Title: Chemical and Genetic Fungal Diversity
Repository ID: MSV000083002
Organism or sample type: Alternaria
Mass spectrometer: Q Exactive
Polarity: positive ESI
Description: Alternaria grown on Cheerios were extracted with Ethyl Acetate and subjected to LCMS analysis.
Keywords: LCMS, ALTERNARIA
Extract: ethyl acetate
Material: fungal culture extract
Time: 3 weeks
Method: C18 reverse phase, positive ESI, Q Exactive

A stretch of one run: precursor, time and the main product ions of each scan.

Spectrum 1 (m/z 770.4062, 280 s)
  (190.063, 5)
  (210.037, 14)
  (354.167, 75)
  (355.170, 17)
  (357.153, 5)
  (437.215, 4)
  (438.219, 3)
  (439.230, 100)
  (440.234, 18)

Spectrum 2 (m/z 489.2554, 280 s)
  (278.982, 4)
  (334.995, 3)
  (336.003, 20)
  (345.016, 10)
  (350.055, 4)
  (374.055, 6)
  (391.057, 4)
  (392.066, 100)
  (393.068, 13)
  (448.128, 67)
  (449.131, 11)

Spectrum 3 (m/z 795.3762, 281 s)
  (212.045, 12)
  (214.041, 7)
  (379.139, 11)
  (380.142, 4)
  (381.136, 9)
  (437.215, 31)
  (438.218, 14)
  (439.230, 100)
  (440.234, 16)

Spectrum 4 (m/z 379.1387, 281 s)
  (91.054, 4)
  (119.085, 3)
  (132.081, 8)
  (212.045, 100)
  (213.048, 5)
  (253.071, 3)
  (343.158, 7)
  (379.139, 66)

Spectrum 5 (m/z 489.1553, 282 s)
  (278.982, 3)
  (334.995, 3)
  (336.003, 20)
  (345.016, 10)
  (350.055, 4)
  (374.055, 5)
  (391.057, 4)
  (392.066, 100)
  (393.068, 12)
  (448.128, 69)
  (449.131, 11)

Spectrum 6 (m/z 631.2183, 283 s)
  (335.007, 19)
  (336.005, 14)
  (345.016, 9)
  (347.081, 12)
  (377.054, 7)
  (378.050, 70)
  (379.053, 6)
  (391.070, 25)
  (392.067, 59)
  (393.071, 8)
  (433.117, 72)
  (434.115, 100)
  (435.117, 11)
  (448.128, 35)

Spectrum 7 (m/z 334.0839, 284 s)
  (158.974, 9)
  (239.070, 8)
  (252.030, 8)
  (257.080, 35)
  (270.042, 65)
  (271.045, 5)
  (288.052, 66)
  (289.055, 5)
  (293.058, 100)
  (294.061, 10)
  (311.068, 23)
  (315.051, 18)
  (316.046, 10)
  (334.086, 25)

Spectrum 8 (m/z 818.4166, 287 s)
  (178.084, 13)
  (327.167, 4)
  (345.178, 40)
  (346.181, 4)
  (387.188, 76)
  (388.191, 9)
  (410.193, 26)
  (411.195, 4)
  (419.173, 5)
  (454.219, 100)
  (455.222, 18)

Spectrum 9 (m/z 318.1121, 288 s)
  (163.111, 4)
  (236.058, 4)
  (254.069, 12)
  (272.080, 100)
  (273.083, 6)
  (277.085, 5)
  (278.048, 3)
  (290.091, 29)
  (295.096, 23)
  (318.113, 3)

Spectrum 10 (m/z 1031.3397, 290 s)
  (190.976, 6)
  (208.003, 11)
  (232.986, 20)
  (273.018, 10)
  (293.007, 15)
  (300.029, 8)
  (333.039, 11)
  (360.049, 20)
  (420.070, 60)
  (421.074, 4)
  (460.102, 14)
  (547.134, 100)
  (548.137, 9)
  (588.160, 4)

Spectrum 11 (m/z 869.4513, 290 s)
  (210.037, 13)
  (352.151, 6)
  (396.177, 11)
  (410.193, 16)
  (438.224, 43)
  (439.228, 8)
  (454.219, 100)
  (455.222, 16)

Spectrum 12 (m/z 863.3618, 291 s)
  (188.055, 6)
  (336.003, 14)
  (345.016, 5)
  (374.055, 4)
  (392.066, 100)
  (393.068, 11)
  (394.044, 5)
  (448.128, 94)
  (449.132, 12)
  (469.154, 7)
  (576.227, 6)
  (604.222, 12)
  (622.232, 9)
  (666.258, 10)

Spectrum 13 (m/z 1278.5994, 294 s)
  (336.003, 10)
  (392.066, 100)
  (393.069, 10)
  (394.044, 7)
  (425.127, 8)
  (448.128, 98)
  (449.133, 10)
  (469.154, 16)
  (561.211, 7)
  (576.227, 16)
  (604.222, 24)
  (622.232, 36)
  (666.258, 41)
  (667.262, 8)

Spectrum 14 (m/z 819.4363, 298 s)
  (404.203, 100)
  (405.206, 14)
  (438.224, 15)

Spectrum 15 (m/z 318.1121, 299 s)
  (149.132, 5)
  (175.111, 4)
  (188.055, 4)
  (229.074, 3)
  (236.058, 4)
  (254.069, 12)
  (272.080, 100)
  (273.084, 7)
  (277.085, 5)
  (290.091, 31)
  (295.096, 25)
  (313.107, 3)
  (318.113, 3)

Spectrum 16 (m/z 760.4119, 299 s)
  (178.084, 27)
  (345.178, 100)
  (346.181, 12)
  (394.198, 9)
  (438.224, 50)
  (439.227, 8)

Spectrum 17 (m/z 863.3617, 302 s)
  (332.081, 5)
  (336.003, 14)
  (345.016, 5)
  (392.066, 99)
  (393.068, 9)
  (425.127, 6)
  (448.128, 100)
  (449.132, 12)
  (469.153, 14)
  (576.227, 13)
  (604.222, 19)
  (622.232, 21)
  (623.236, 5)
  (666.259, 18)

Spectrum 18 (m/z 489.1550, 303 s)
  (278.982, 4)
  (334.995, 3)
  (336.003, 21)
  (345.016, 10)
  (350.055, 4)
  (374.055, 6)
  (391.057, 3)
  (392.065, 100)
  (393.068, 12)
  (448.128, 69)
  (449.131, 10)

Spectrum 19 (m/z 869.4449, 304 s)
  (392.066, 19)
  (394.198, 17)
  (410.192, 14)
  (419.174, 3)
  (438.224, 100)
  (439.228, 17)
  (448.128, 16)
  (454.218, 79)
  (455.223, 12)
  (553.175, 6)
  (569.193, 4)
  (610.195, 5)
  (628.206, 14)
  (629.209, 4)

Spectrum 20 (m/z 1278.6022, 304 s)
  (336.003, 10)
  (392.065, 100)
  (393.068, 9)
  (425.127, 8)
  (448.128, 97)
  (449.133, 11)
  (469.153, 16)
  (561.209, 8)
  (576.226, 14)
  (604.221, 21)
  (622.231, 34)
  (623.235, 7)
  (666.258, 48)
  (667.261, 10)

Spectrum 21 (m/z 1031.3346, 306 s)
  (190.976, 5)
  (208.003, 10)
  (232.986, 19)
  (273.018, 8)
  (293.007, 13)
  (300.028, 6)
  (311.018, 3)
  (333.039, 9)
  (360.049, 18)
  (420.070, 54)
  (421.073, 4)
  (460.102, 12)
  (547.134, 100)
  (548.136, 10)

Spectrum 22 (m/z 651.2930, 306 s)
  (254.069, 12)
  (272.080, 100)
  (273.083, 5)
  (290.091, 28)
  (295.096, 14)
  (379.080, 18)
  (410.163, 25)
  (426.136, 5)
  (428.174, 16)
  (561.260, 5)
  (589.256, 8)
  (607.268, 26)
  (608.271, 5)
  (651.293, 69)

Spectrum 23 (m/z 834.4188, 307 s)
  (188.055, 6)
  (210.112, 5)
  (371.240, 4)
  (398.232, 3)
  (399.235, 5)
  (416.242, 6)
  (417.246, 11)
  (418.197, 10)
  (418.249, 8)
  (419.174, 100)
  (420.173, 12)
  (438.224, 9)

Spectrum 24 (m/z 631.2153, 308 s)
  (336.004, 11)
  (345.016, 8)
  (360.040, 5)
  (378.050, 86)
  (379.053, 9)
  (392.066, 57)
  (393.068, 6)
  (434.113, 100)
  (435.115, 11)
  (448.128, 44)
  (449.131, 6)

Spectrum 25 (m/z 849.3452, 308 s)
  (265.156, 13)
  (378.050, 82)
  (392.065, 18)
  (394.198, 9)
  (419.174, 15)
  (434.113, 100)
  (434.192, 81)
  (435.115, 12)
  (438.224, 58)
  (469.154, 14)
  (590.205, 9)
  (608.216, 10)
  (652.242, 8)
  (666.259, 8)

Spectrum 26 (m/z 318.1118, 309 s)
  (149.132, 3)
  (171.080, 3)
  (195.117, 5)
  (213.127, 15)
  (236.058, 4)
  (252.086, 6)
  (254.069, 12)
  (272.080, 100)
  (273.083, 7)
  (277.086, 5)
  (290.091, 30)
  (295.096, 26)
  (313.107, 3)
  (318.113, 4)

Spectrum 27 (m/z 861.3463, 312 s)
  (336.003, 14)
  (392.066, 99)
  (393.068, 10)
  (413.078, 11)
  (448.128, 100)
  (449.131, 12)
  (531.194, 6)
  (559.188, 5)
  (574.211, 82)
  (575.214, 16)
  (602.206, 13)
  (620.216, 23)
  (664.243, 50)
  (665.245, 11)

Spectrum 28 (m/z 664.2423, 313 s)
  (280.182, 5)
  (308.176, 5)
  (328.013, 6)
  (401.055, 6)
  (411.062, 9)
  (413.078, 21)
  (531.194, 10)
  (546.218, 5)
  (559.188, 9)
  (563.195, 5)
  (574.211, 100)
  (575.214, 22)
  (602.206, 11)
  (664.243, 18)

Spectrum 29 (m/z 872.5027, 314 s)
  (161.132, 13)
  (162.055, 10)
  (164.070, 15)
  (190.086, 24)
  (208.096, 29)
  (282.185, 23)
  (324.195, 63)
  (325.198, 9)
  (352.190, 35)
  (378.205, 8)
  (396.216, 28)
  (414.227, 100)
  (415.230, 14)
  (459.285, 41)

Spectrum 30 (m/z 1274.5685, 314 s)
  (392.065, 21)
  (413.078, 9)
  (448.128, 22)
  (531.194, 5)
  (546.217, 4)
  (547.203, 4)
  (559.188, 7)
  (563.195, 4)
  (574.211, 100)
  (575.214, 17)
  (602.206, 12)
  (620.216, 6)
  (664.242, 75)
  (665.245, 13)

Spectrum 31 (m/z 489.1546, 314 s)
  (278.982, 3)
  (334.995, 3)
  (336.003, 21)
  (345.016, 10)
  (350.055, 4)
  (374.055, 5)
  (392.065, 100)
  (393.068, 12)
  (448.128, 73)
  (449.131, 11)
  (470.278, 6)

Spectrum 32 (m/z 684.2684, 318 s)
  (195.149, 11)
  (215.127, 14)
  (223.144, 10)
  (285.029, 13)
  (314.187, 17)
  (326.055, 17)
  (535.188, 18)
  (549.208, 19)
  (563.219, 9)
  (577.235, 15)
  (578.241, 14)
  (593.193, 19)
  (622.232, 100)
  (623.235, 26)

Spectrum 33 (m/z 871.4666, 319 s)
  (394.198, 17)
  (438.224, 100)
  (439.227, 16)
  (456.234, 12)
  (457.238, 10)
  (458.241, 4)

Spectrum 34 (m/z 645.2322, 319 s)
  (336.003, 15)
  (345.016, 6)
  (374.055, 4)
  (392.066, 94)
  (393.068, 9)
  (448.128, 100)
  (449.131, 11)

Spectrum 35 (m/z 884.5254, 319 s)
  (120.065, 16)
  (271.205, 28)
  (392.065, 9)
  (393.069, 8)
  (394.198, 18)
  (395.201, 10)
  (416.242, 71)
  (417.246, 12)
  (420.216, 11)
  (438.224, 100)
  (439.227, 58)
  (468.234, 10)
  (624.237, 9)
  (625.239, 10)

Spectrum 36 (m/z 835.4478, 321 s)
  (192.026, 7)
  (336.003, 4)
  (392.065, 23)
  (393.068, 3)
  (394.198, 23)
  (395.201, 3)
  (419.174, 4)
  (420.214, 53)
  (421.218, 11)
  (438.224, 100)
  (439.227, 14)
  (448.128, 24)
  (449.131, 4)

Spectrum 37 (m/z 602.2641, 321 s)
  (405.159, 100)
  (406.162, 11)
  (419.175, 38)
  (420.178, 5)

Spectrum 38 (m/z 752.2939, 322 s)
  (336.156, 6)
  (392.066, 17)
  (394.198, 3)
  (438.224, 10)
  (439.228, 3)
  (448.128, 16)
  (526.188, 4)
  (554.183, 18)
  (555.190, 100)
  (556.193, 20)

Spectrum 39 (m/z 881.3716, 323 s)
  (336.003, 15)
  (392.065, 100)
  (393.068, 13)
  (448.128, 74)
  (449.131, 13)
  (535.188, 10)
  (549.208, 11)
  (577.234, 11)
  (578.241, 10)
  (593.193, 11)
  (622.231, 85)
  (623.234, 19)
  (640.242, 10)
  (684.267, 20)

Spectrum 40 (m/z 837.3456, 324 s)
  (336.003, 15)
  (392.065, 96)
  (393.068, 20)
  (395.201, 7)
  (405.159, 16)
  (420.216, 10)
  (421.219, 7)
  (438.224, 29)
  (439.227, 32)
  (448.128, 100)
  (449.131, 24)
  (550.211, 19)
  (578.206, 11)
  (640.241, 8)

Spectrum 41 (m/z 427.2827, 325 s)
  (95.085, 16)
  (121.065, 14)
  (229.158, 18)
  (267.174, 19)
  (273.075, 30)
  (285.184, 18)
  (295.205, 15)
  (313.215, 51)
  (326.146, 15)
  (347.043, 15)
  (391.262, 33)
  (409.273, 100)
  (410.276, 19)
  (427.281, 89)

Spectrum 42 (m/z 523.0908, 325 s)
  (345.005, 5)
  (346.012, 4)
  (362.007, 14)
  (363.014, 5)
  (397.024, 4)
  (402.039, 3)
  (411.014, 8)
  (424.010, 3)
  (428.018, 4)
  (466.021, 6)
  (467.029, 64)
  (468.032, 7)
  (505.105, 3)
  (523.092, 100)

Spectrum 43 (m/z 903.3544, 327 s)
  (292.023, 13)
  (348.193, 18)
  (392.064, 25)
  (438.224, 21)
  (448.127, 12)
  (456.235, 81)
  (457.238, 23)
  (470.216, 14)
  (600.225, 16)
  (644.251, 100)
  (645.254, 25)
  (662.224, 30)
  (706.250, 73)
  (707.252, 17)

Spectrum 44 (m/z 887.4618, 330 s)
  (142.047, 17)
  (311.197, 4)
  (438.224, 8)
  (454.219, 22)
  (455.222, 16)
  (456.234, 100)
  (457.238, 15)

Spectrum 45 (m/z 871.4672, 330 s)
  (142.047, 4)
  (394.198, 28)
  (395.201, 8)
  (438.224, 100)
  (439.227, 33)
  (440.231, 6)
  (455.223, 3)
  (456.234, 28)
  (457.238, 5)

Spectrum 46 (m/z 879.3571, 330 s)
  (326.055, 7)
  (336.003, 14)
  (392.065, 100)
  (393.068, 11)
  (448.128, 92)
  (449.131, 13)
  (511.187, 7)
  (535.189, 8)
  (537.209, 11)
  (595.208, 16)
  (620.223, 7)
  (638.227, 58)
  (639.231, 23)
  (682.252, 21)

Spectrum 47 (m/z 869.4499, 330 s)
  (142.047, 12)
  (394.198, 22)
  (395.201, 4)
  (436.209, 3)
  (438.224, 100)
  (439.227, 16)
  (454.219, 38)
  (455.222, 6)
  (456.234, 5)

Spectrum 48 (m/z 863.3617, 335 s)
  (336.003, 15)
  (345.016, 6)
  (374.055, 4)
  (392.065, 100)
  (393.068, 10)
  (448.128, 100)
  (449.131, 12)

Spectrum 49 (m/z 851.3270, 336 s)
  (336.003, 12)
  (345.016, 5)
  (374.055, 4)
  (392.065, 92)
  (393.068, 12)
  (419.175, 55)
  (420.177, 7)
  (420.218, 4)
  (448.128, 100)
  (449.131, 17)
  (610.194, 4)
  (653.299, 4)

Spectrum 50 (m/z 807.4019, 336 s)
  (152.034, 4)
  (170.081, 3)
  (196.060, 6)
  (340.190, 3)
  (358.200, 7)
  (386.195, 19)
  (404.206, 11)
  (419.175, 100)
  (420.174, 20)

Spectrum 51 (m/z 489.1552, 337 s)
  (278.982, 3)
  (334.995, 3)
  (336.003, 21)
  (345.016, 10)
  (350.055, 4)
  (374.055, 5)
  (392.065, 100)
  (393.068, 12)
  (448.128, 76)
  (449.131, 12)

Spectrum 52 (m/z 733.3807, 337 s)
  (192.026, 17)
  (336.156, 96)
  (337.159, 11)
  (419.173, 13)
  (420.214, 100)
  (421.217, 15)

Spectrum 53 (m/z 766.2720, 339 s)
  (336.003, 15)
  (336.156, 7)
  (345.016, 5)
  (374.055, 4)
  (392.066, 96)
  (393.069, 11)
  (448.128, 100)
  (449.131, 16)
  (452.240, 4)
  (524.173, 3)
  (525.179, 9)
  (569.169, 15)

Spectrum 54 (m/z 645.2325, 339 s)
  (336.003, 15)
  (345.016, 6)
  (374.055, 5)
  (392.065, 91)
  (393.068, 10)
  (448.128, 100)
  (449.131, 12)

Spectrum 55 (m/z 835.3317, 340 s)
  (336.003, 14)
  (345.016, 5)
  (374.055, 4)
  (392.066, 100)
  (393.068, 12)
  (419.175, 29)
  (420.178, 6)
  (448.128, 99)
  (449.131, 14)
  (594.202, 4)
  (638.226, 7)

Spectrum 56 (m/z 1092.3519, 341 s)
  (336.003, 17)
  (345.016, 7)
  (374.055, 5)
  (392.065, 100)
  (393.068, 10)
  (448.128, 91)
  (449.131, 11)

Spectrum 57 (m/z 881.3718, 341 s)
  (336.003, 15)
  (392.065, 100)
  (393.068, 18)
  (448.128, 75)
  (449.131, 20)
  (549.208, 12)
  (577.234, 13)
  (578.242, 15)
  (593.192, 11)
  (622.231, 95)
  (623.235, 21)
  (640.241, 26)
  (666.257, 12)
  (684.267, 16)

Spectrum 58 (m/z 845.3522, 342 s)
  (173.132, 5)
  (227.179, 5)
  (336.003, 13)
  (345.016, 5)
  (350.055, 3)
  (374.055, 3)
  (392.066, 93)
  (393.069, 11)
  (394.040, 3)
  (412.092, 5)
  (448.128, 100)
  (449.131, 13)
  (510.143, 4)
  (604.222, 11)

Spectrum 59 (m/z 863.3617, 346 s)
  (311.044, 3)
  (336.003, 14)
  (345.016, 6)
  (374.055, 4)
  (392.065, 98)
  (393.068, 13)
  (448.128, 100)
  (449.131, 18)

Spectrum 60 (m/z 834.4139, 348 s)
  (192.026, 3)
  (392.066, 3)
  (419.175, 100)
  (420.173, 9)
  (420.214, 17)
  (437.192, 35)
  (438.193, 4)
  (448.128, 3)
